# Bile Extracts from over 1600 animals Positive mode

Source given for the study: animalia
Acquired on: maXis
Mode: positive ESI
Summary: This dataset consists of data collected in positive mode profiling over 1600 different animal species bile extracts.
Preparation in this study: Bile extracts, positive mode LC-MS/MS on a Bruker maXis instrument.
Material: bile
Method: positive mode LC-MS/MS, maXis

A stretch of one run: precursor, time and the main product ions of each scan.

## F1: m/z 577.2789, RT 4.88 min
mass: 119.0838 142.9397 144.9356 148.0041 157.1039 199.1476 215.1712 227.1785 241.1997 250.1171 255.2199 271.2064 379.3003 403.2784 457.3297 458.3282 504.3123 505.3229 506.3140 526.2935 527.2969 538.2599 544.2722 544.3190 562.3078 575.2379 575.2718 577.2775
intensity: 0.076 0.232 0.042 0.251 0.050 0.048 0.041 0.044 0.050 0.080 0.044 0.059 0.106 0.094 0.095 0.048 0.217 0.173 0.086 0.325 0.053 0.080 0.056 0.119 0.051 0.062 0.068 1.000

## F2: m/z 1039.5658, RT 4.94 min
mass: 253.1866 255.2093 256.2111 353.2519 355.2622 365.2568 383.2610 391.2802 431.2801 462.2559 464.2752 478.2584 479.2703 490.2650 491.2674 496.2734 588.2864 842.4819 843.5251 855.5210 967.5042 968.5255 985.5224 985.5867 986.5134 1003.5360 1004.5442 1021.5272
intensity: 0.156 1.000 0.271 0.249 0.083 0.100 0.111 0.093 0.130 0.107 0.088 0.608 0.207 0.573 0.382 0.186 0.110 0.122 0.187 0.121 0.083 0.081 0.181 0.080 0.117 0.218 0.132 0.091

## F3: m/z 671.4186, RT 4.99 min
mass: 213.1649 245.1536 337.2468 355.2618 356.2607 373.2695 374.2752
intensity: 0.049 0.079 0.060 1.000 0.229 0.185 0.040

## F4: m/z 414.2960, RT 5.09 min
mass: 109.0994 133.1026 145.1037 147.1142 153.0680 161.1277 175.1434 185.1311 187.1417 201.1494 202.1067 211.1605 213.1617 215.1702 227.1674 253.2019 255.2043 269.2170 287.1898 315.1232 331.2447 336.3277 353.3147 356.2842 357.3142 397.3053 412.3026 414.2942
intensity: 0.043 0.095 0.052 0.072 0.045 0.042 0.042 0.062 0.049 0.045 0.042 0.065 0.048 0.049 0.060 0.047 0.064 0.042 0.045 0.056 0.043 0.045 0.042 0.056 0.047 0.047 0.051 1.000

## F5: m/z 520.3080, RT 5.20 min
mass: 126.0232 145.1007 147.1119 157.1032 159.1138 161.1343 171.1146 173.1336 185.1300 187.1483 199.1420 201.1630 203.1777 211.1456 213.1636 215.1763 227.1766 239.1781 249.1645 251.1746 253.1945 255.2057 267.2127 279.2128 311.2745 349.2842 377.2823 502.2967
intensity: 0.269 0.449 0.370 0.331 0.858 0.302 0.411 0.405 0.409 0.251 0.397 0.358 0.237 0.248 0.344 0.248 0.458 0.296 0.246 0.391 0.442 0.404 1.000 0.305 0.634 0.303 0.879 0.842

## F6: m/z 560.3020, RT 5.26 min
mass: 148.0046 157.0999 161.1277 165.1307 173.1298 199.0164 213.1676 252.1898 267.2048 279.2154 285.1104 297.1174 298.1091 311.2736 315.2283 349.2949 377.2837 379.2973 387.2899 397.3076 398.2964 399.2708 524.1496 524.2830 525.2814 526.2722 542.2853 558.2628
intensity: 1.000 0.085 0.101 0.073 0.103 0.130 0.093 0.088 0.081 0.071 0.183 0.160 0.093 0.107 0.081 0.082 0.083 0.082 0.145 0.531 0.103 0.085 0.102 0.957 0.291 0.129 0.132 0.081

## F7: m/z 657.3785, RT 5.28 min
mass: 253.2018 271.2061 297.1147 298.1169 299.1246 307.2511 343.2574
intensity: 0.048 0.055 1.000 0.237 0.170 0.045 0.052

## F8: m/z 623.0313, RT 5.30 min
mass: 125.9927 269.9290 287.9525 289.9424 291.9383 329.9583 331.9538 351.9560 352.9438 353.9574 373.9722 393.9706 395.9667 413.9745 415.9731 455.9862 457.9850 475.9945 477.9888 478.9755 540.0049 541.0099 558.0181 559.0167 597.2907 623.0319
intensity: 0.037 0.044 0.047 0.085 0.039 0.052 0.133 0.084 0.053 0.065 0.054 0.237 0.045 0.115 0.125 0.207 0.063 0.278 0.398 0.036 0.887 0.138 0.395 0.044 0.051 1.000

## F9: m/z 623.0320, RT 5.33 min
mass: 125.9915 269.9413 287.9457 289.9440 290.9293 291.9419 331.9524 333.9449 351.9609 353.9561 373.9611 393.9680 413.9745 415.9702 455.9850 457.9829 475.9909 477.9906 478.9861 494.0038 540.0063 541.0039 558.0151 623.0340
intensity: 0.041 0.047 0.063 0.064 0.050 0.042 0.122 0.052 0.075 0.042 0.047 0.213 0.182 0.159 0.183 0.071 0.155 0.388 0.061 0.043 0.960 0.117 0.388 1.000

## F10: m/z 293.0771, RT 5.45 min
mass: 144.0956 149.0210 153.0104 171.1193 181.1036 197.0859 245.0999 249.1063 263.0478 263.1143 264.1187 281.0963 281.1279 286.1161 293.0727
intensity: 0.051 0.047 0.060 0.056 0.047 0.052 0.108 0.046 0.049 1.000 0.109 0.051 0.051 0.048 0.049

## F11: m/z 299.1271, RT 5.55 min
mass: 95.0677 121.0635 131.0768 135.0872 145.1042 147.1170 149.1355 159.1161 161.1369 167.9844 173.1320 175.1463 177.1266 180.9518 187.1061 187.1479 189.0485 189.1429 198.9900 201.1574 213.1645 215.1689 227.1655 239.1857 245.1109 283.2434 284.2406 299.1270
intensity: 0.118 0.075 0.061 0.072 0.072 0.048 0.078 0.088 0.054 0.057 0.367 0.060 0.082 0.051 0.063 0.080 0.062 0.048 0.047 0.321 0.091 0.125 0.064 0.059 0.096 0.570 0.137 1.000

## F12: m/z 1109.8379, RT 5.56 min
mass: 142.9376 299.1332 321.1089 322.1148 323.1110 379.0652 381.0660 383.2553 385.2688 386.2719 403.1929 403.2808 404.2721 426.2950 431.0768 443.2181 485.2591 561.2798 574.2305 619.2311 620.2293 643.2313 747.5537 748.5466 748.5820 831.3828 831.4271 832.3263
intensity: 0.145 0.130 0.323 0.131 0.104 0.053 0.117 0.057 0.683 0.136 0.088 1.000 0.148 0.077 0.075 0.060 0.050 0.254 0.055 0.084 0.052 0.054 0.129 0.089 0.089 0.084 0.099 0.085

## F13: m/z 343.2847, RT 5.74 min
mass: 96.0701 104.0646 108.0804 133.1018 135.1167 137.0586 147.1174 149.1334 161.1340 163.0752 173.1286 184.0710 185.0721 201.1528 203.1313 213.1592 253.1997 255.2100 256.1955 264.1990 264.2619 271.2088 273.2198 285.1012 298.3133 327.0751 327.2531 341.1414
intensity: 0.059 0.057 0.060 0.122 0.124 0.060 0.127 0.071 0.109 0.105 0.093 0.618 0.074 0.057 0.070 0.073 0.062 1.000 0.086 0.068 0.353 0.128 0.200 0.064 0.062 0.087 0.126 0.065

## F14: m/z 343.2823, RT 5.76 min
mass: 95.0905 109.1043 119.0809 125.0016 133.1033 135.1143 137.0470 147.1128 149.1300 161.1003 173.1308 184.0735 185.0577 185.1243 185.1422 187.1468 199.1445 232.1607 236.2375 253.1983 255.2112 256.2140 264.2178 264.2683 271.2139 273.2222 298.2926 309.2431
intensity: 0.070 0.072 0.099 0.108 0.064 0.089 0.065 0.095 0.090 0.065 0.167 0.886 0.125 0.087 0.078 0.077 0.157 0.065 0.068 0.102 1.000 0.122 0.086 0.480 0.060 0.210 0.137 0.099

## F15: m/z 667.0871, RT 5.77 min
mass: 134.9796 162.1061 184.0713 190.9222 194.1170 251.2018 335.1910 339.2764 369.0933 455.9396 473.1501 477.9971 540.0112 544.2711 622.0319 622.9423 622.9981 623.0334
intensity: 0.047 0.046 0.058 0.058 0.045 0.054 0.046 0.053 0.044 0.064 0.047 0.053 0.127 0.053 1.000 0.051 0.071 0.107

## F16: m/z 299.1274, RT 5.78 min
mass: 97.1042 111.0312 121.0969 127.0708 282.3148
intensity: 0.308 0.366 0.498 0.303 1.000

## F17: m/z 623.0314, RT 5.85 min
mass: 125.9922 289.9437 292.9229 309.9541 331.9558 332.9438 333.9557 351.9636 352.9487 353.9455 393.9671 395.9653 413.9788 415.9712 455.9859 457.9743 475.9931 477.9893 540.0042 541.0117 558.0167 559.0254 623.0317
intensity: 0.043 0.080 0.043 0.046 0.137 0.044 0.046 0.060 0.045 0.054 0.257 0.055 0.183 0.072 0.145 0.074 0.184 0.431 1.000 0.121 0.387 0.042 0.837

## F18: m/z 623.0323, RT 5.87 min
mass: 125.9913 204.9730 247.9318 287.9399 289.9392 290.9323 291.9408 292.9296 309.9536 331.9556 333.9520 351.9612 352.9447 353.9571 393.9685 395.9648 413.9760 415.9748 455.9893 456.9905 457.9857 475.9939 477.9899 478.9900 540.0043 541.0145 558.0179 623.0327
intensity: 0.050 0.061 0.044 0.046 0.092 0.049 0.068 0.050 0.042 0.116 0.067 0.112 0.046 0.063 0.269 0.060 0.174 0.168 0.225 0.046 0.088 0.264 0.451 0.066 0.971 0.142 0.373 1.000

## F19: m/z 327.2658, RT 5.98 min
mass: 95.0851 105.0671 109.0994 117.0691 119.0841 131.0831 133.0967 135.1192 145.0991 147.1153 148.1223 149.1294 159.1146 161.1022 161.1319 162.1371 171.1170 173.1311 187.1383 189.1596 199.1496 201.1614 213.1620 215.1779 228.1804 255.2094 256.2102 309.2523
intensity: 0.092 0.089 0.053 0.065 0.078 0.056 0.076 0.097 0.237 0.162 0.049 0.053 0.181 0.050 0.306 0.063 0.066 0.177 0.059 0.055 0.099 0.058 0.078 0.058 0.067 1.000 0.383 0.070

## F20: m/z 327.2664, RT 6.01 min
mass: 95.0826 97.1069 105.0723 119.0844 131.0655 131.0844 133.1004 135.1189 145.1033 147.1171 159.1124 161.1344 168.0583 171.1136 173.1311 185.1243 187.1401 189.0275 199.1474 201.1570 213.1715 233.0330 233.1983 251.0455 255.2104 256.2148 309.2547 312.3090
intensity: 0.080 0.046 0.115 0.067 0.055 0.096 0.065 0.061 0.348 0.219 0.155 0.260 0.048 0.108 0.139 0.073 0.126 0.049 0.117 0.051 0.087 0.055 0.049 0.081 1.000 0.173 0.095 0.051

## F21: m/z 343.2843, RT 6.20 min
mass: 106.0402 106.0721 107.0847 124.9998 181.0701 184.0729 185.0726 186.0857 236.2292 250.2427 255.2119 264.2655 265.2719
intensity: 0.043 0.042 0.062 0.075 0.045 1.000 0.046 0.040 0.057 0.073 0.128 0.680 0.233

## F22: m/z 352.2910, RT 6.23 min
mass: 124.9985 184.0729 185.0786 236.2362 264.2683 265.2703
intensity: 0.087 1.000 0.079 0.095 0.517 0.112

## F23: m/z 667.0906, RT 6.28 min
mass: 136.0672 177.0194 183.1331 215.1032 241.1339 267.2540 282.2693 288.2262 367.1702 396.9096 459.1133 478.9871 539.9633 540.0041 572.4844 622.0297 622.9694 623.0424
intensity: 0.051 0.054 0.060 0.054 0.051 0.050 0.051 0.051 0.050 0.061 0.055 0.056 0.065 0.144 0.049 1.000 0.125 0.129

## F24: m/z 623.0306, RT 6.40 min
mass: 125.9926 168.0018 248.9789 269.9391 287.9456 289.9425 290.9305 291.9308 311.9431 331.9539 349.9623 351.9622 353.9523 391.9763 393.9728 395.9564 413.9725 415.9731 455.9839 457.9813 475.9917 477.9892 478.9758 540.0051 541.0010 558.0187 559.0154 623.0320
intensity: 0.050 0.050 0.049 0.062 0.054 0.077 0.056 0.057 0.046 0.138 0.040 0.077 0.044 0.045 0.268 0.053 0.152 0.178 0.203 0.061 0.204 0.403 0.073 0.996 0.127 0.390 0.051 1.000

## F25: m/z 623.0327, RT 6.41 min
mass: 204.9711 248.9792 269.9367 289.9405 290.9305 291.9323 311.9527 329.9608 331.9562 351.9573 352.9469 353.9583 373.9744 393.9666 395.9680 413.9764 414.9692 415.9723 455.9865 457.9791 475.9898 477.9910 478.9791 540.0071 541.0134 558.0100 559.0176 623.0347
intensity: 0.042 0.055 0.068 0.129 0.051 0.042 0.041 0.061 0.143 0.108 0.045 0.041 0.053 0.278 0.054 0.202 0.042 0.146 0.160 0.088 0.224 0.479 0.078 1.000 0.117 0.312 0.063 0.916

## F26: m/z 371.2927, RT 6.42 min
mass: 109.0705 109.1026 119.0720 121.0950 123.1190 133.0977 145.1011 147.1080 159.1205 161.1106 161.1302 184.0715 187.1481 211.1495 216.9792 235.0010 264.2725 274.2479 371.2874
intensity: 0.059 0.042 0.044 0.069 0.045 0.055 0.076 0.083 0.081 0.042 0.084 1.000 0.040 0.048 0.100 0.062 0.048 0.136 0.043

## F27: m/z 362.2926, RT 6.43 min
mass: 95.0889 109.1020 124.9535 125.0011 145.0947 161.0768 161.1339 184.0724 185.0677 205.0680 215.1832 257.2183 260.2313 271.0840 274.2465 275.2493 301.1412 302.1447 303.2325 360.2254 360.3909
intensity: 0.048 0.049 0.047 0.070 0.059 0.052 0.046 1.000 0.060 0.056 0.049 0.045 0.109 0.092 0.129 0.107 0.351 0.156 0.048 0.056 0.066

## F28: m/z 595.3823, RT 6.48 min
mass: 183.0976 184.0759 187.1105 269.1051 286.1396 316.1893 331.1787 469.2438 560.5127 595.3802
intensity: 0.037 0.069 0.027 0.022 0.021 0.022 0.040 0.025 0.021 1.000

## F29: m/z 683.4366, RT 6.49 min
mass: 104.1102 145.1042 172.0284 177.0154 184.0717 372.8372 622.0164 683.4423
intensity: 0.056 0.065 0.052 0.055 0.138 0.057 0.055 1.000

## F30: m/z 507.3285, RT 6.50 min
mass: 104.1022 125.0012 127.0348 133.1018 140.0665 154.9288 155.0678 171.0584 184.0736 185.0682 188.0686 189.1156 194.9879 319.1300 381.1789 507.3257
intensity: 0.055 0.023 0.034 0.024 0.029 0.023 0.037 0.037 0.166 0.031 0.031 0.037 0.027 0.024 0.032 1.000

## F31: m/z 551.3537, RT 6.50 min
mass: 184.0377 184.0720 185.0838 199.0785 210.9575 215.1494 287.1331 331.1776 341.3068 551.3583
intensity: 0.054 0.193 0.044 0.036 0.032 0.031 0.039 0.044 0.067 1.000

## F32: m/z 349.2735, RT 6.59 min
mass: 95.0791 123.0807 124.0753 125.0009 147.1155 179.1434 184.0730 185.0760 233.1892 264.2689 265.2767 293.2119 331.1270 331.2644 349.2687
intensity: 0.052 0.248 0.045 0.111 0.043 0.240 1.000 0.051 0.043 0.383 0.044 0.189 0.040 0.048 0.169

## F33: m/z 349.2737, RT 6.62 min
mass: 123.0823 124.0886 125.0026 135.1182 165.1180 179.1429 180.1477 184.0747 236.2300 250.2574 264.2647 293.2055 349.2701
intensity: 0.126 0.050 0.168 0.043 0.040 0.196 0.051 1.000 0.132 0.053 0.550 0.138 0.102

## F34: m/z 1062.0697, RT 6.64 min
mass: 126.0538 138.0502 144.0652 168.0703 186.0746 204.0212 204.0871 205.0934 366.1363 367.1332 407.1627 408.1357 408.1704 569.2098 570.2147 602.5501 725.5613 763.5601 764.5754 772.2442
intensity: 0.074 0.062 0.105 0.063 0.179 0.059 1.000 0.085 0.229 0.053 0.448 0.070 0.114 0.229 0.072 0.055 0.058 0.061 0.045 0.057

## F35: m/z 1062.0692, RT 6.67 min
mass: 126.0534 144.0639 184.0741 186.0761 187.0766 204.0849 205.0936 366.1292 367.1337 407.1672 408.1586 569.2160 602.5197 602.5727 725.5565 726.5690 763.5844 772.3084
intensity: 0.067 0.062 0.079 0.267 0.052 1.000 0.088 0.156 0.081 0.444 0.079 0.167 0.041 0.059 0.071 0.044 0.044 0.051

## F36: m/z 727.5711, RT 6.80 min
mass: 146.9810 184.0728 185.0761 542.4888 543.4958 544.4960 666.4811 667.4854 668.4984 725.5564
intensity: 0.090 1.000 0.054 0.220 0.086 0.071 0.128 0.058 0.068 0.048

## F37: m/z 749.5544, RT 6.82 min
mass: 124.9987 146.9844 184.0350 184.0717 185.0757 196.0685 204.0829 544.4968 566.3696 566.4096 566.4996 567.4285 567.5011 568.4651 568.5132 580.3879 580.4929 581.5038 668.4812 690.4789 691.4653 691.4975 704.4845 749.5497
intensity: 0.042 0.204 0.090 1.000 0.134 0.406 0.045 0.041 0.053 0.068 0.208 0.075 0.131 0.052 0.099 0.041 0.093 0.080 0.046 0.220 0.062 0.075 0.053 0.067

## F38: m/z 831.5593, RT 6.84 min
mass: 146.9769 184.0733 185.0757 200.9502 204.0821 580.4841 581.5061 704.4890 705.5094 763.5617 764.5303
intensity: 0.047 1.000 0.102 0.046 0.046 0.141 0.077 0.078 0.082 0.096 0.047

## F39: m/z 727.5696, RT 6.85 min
mass: 146.9809 184.0727 185.0767 542.4903 543.4940 544.5020 666.4836 667.4880 668.4923 725.5472
intensity: 0.106 1.000 0.048 0.230 0.103 0.085 0.132 0.060 0.070 0.042

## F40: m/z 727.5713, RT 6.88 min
mass: 146.9819 184.0726 185.0769 542.4897 543.4918 544.5083 666.4820 667.4860 668.4958 669.5049 725.5529
intensity: 0.130 1.000 0.055 0.252 0.093 0.112 0.143 0.053 0.103 0.049 0.047

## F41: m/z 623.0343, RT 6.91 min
mass: 184.0755 269.9380 287.9476 289.9430 291.9395 311.9494 331.9533 332.9392 351.9533 352.9361 353.9482 371.9619 373.9735 391.9707 393.9733 395.9739 413.9772 415.9679 455.9845 457.9835 475.9925 477.9897 478.9602 540.0084 541.0104 558.0168 559.0182 623.0331
intensity: 0.055 0.046 0.061 0.082 0.048 0.048 0.139 0.040 0.080 0.041 0.058 0.042 0.041 0.044 0.265 0.041 0.131 0.141 0.185 0.073 0.237 0.312 0.052 1.000 0.117 0.300 0.078 0.922

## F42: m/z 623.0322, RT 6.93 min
mass: 204.9731 245.9438 248.9799 269.9361 287.9495 289.9443 290.9049 291.9352 331.9539 333.9478 351.9466 353.9527 373.9628 391.9837 393.9705 395.9647 413.9739 415.9663 455.9940 457.9831 475.9937 477.9873 478.9830 540.0068 541.0170 558.0174 559.0255 623.0323
intensity: 0.057 0.043 0.041 0.054 0.070 0.088 0.044 0.040 0.199 0.047 0.067 0.082 0.058 0.044 0.319 0.051 0.244 0.175 0.196 0.076 0.231 0.390 0.049 0.900 0.146 0.303 0.046 1.000

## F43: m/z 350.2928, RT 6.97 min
mass: 124.9973 184.0731 185.0768 236.2370 264.2660 265.2686
intensity: 0.145 1.000 0.105 0.052 0.299 0.075

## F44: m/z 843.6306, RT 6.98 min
mass: 140.0664 184.0740 185.0573 185.0753 335.2292 337.2556 542.5040 544.4907 656.5657 666.4832 668.5090 725.5502 735.5735 737.5571 753.5834 754.5736 763.5632 771.5858 789.6031
intensity: 0.101 1.000 0.060 0.055 0.063 0.048 0.061 0.053 0.042 0.090 0.049 0.061 0.048 0.049 0.136 0.048 0.062 0.067 0.063

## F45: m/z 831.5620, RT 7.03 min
mass: 140.0663 184.0738 185.0789 580.4951 581.5071 704.4812 704.5094 705.5058 706.5093 763.5670 764.5834 765.5910
intensity: 0.041 1.000 0.090 0.167 0.058 0.081 0.123 0.059 0.041 0.149 0.135 0.046

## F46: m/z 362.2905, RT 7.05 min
mass: 105.0705 108.0753 124.9993 184.0733 185.0771 274.2473 275.2635 284.2921
intensity: 0.050 0.043 0.110 1.000 0.058 0.129 0.044 0.077

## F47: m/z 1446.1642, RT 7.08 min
mass: 184.0724 703.5593 704.5717 705.5956 706.5944 725.5585 726.5690 727.5758 741.5351 741.5959 742.5815 763.5787 764.5726 1446.1698
intensity: 1.000 0.094 0.056 0.060 0.061 0.104 0.042 0.089 0.056 0.138 0.134 0.135 0.050 0.047

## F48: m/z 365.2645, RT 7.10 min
mass: 95.0526 123.0841 124.9992 134.0921 143.0715 148.1068 161.1388 173.1266 179.1414 184.0739 185.0816 186.0769 260.2332 262.2484 347.2794 365.2633
intensity: 0.061 0.077 0.089 0.042 0.042 0.067 0.079 0.058 0.169 1.000 0.078 0.045 0.180 0.053 0.048 0.393

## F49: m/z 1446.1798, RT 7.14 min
mass: 184.0721 185.0782 703.5691 705.6003 725.5645 726.5587 727.5747 739.5862 741.5855 742.5952 763.5864 764.5762 1444.2018
intensity: 1.000 0.085 0.057 0.094 0.098 0.057 0.052 0.056 0.159 0.084 0.135 0.075 0.042

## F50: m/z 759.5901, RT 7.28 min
mass: 146.9810 184.0731 185.0802 391.2419 580.5021 581.5131 704.4997 759.5880
intensity: 0.116 1.000 0.065 0.140 0.499 0.062 0.218 0.113

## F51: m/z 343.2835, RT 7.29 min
mass: 95.0885 109.0949 124.9955 142.9995 168.0418 184.0738 185.0770 236.2449 250.2572 256.2538 264.2650 265.2635
intensity: 0.061 0.045 0.119 0.042 0.057 1.000 0.045 0.108 0.040 0.084 0.404 0.111
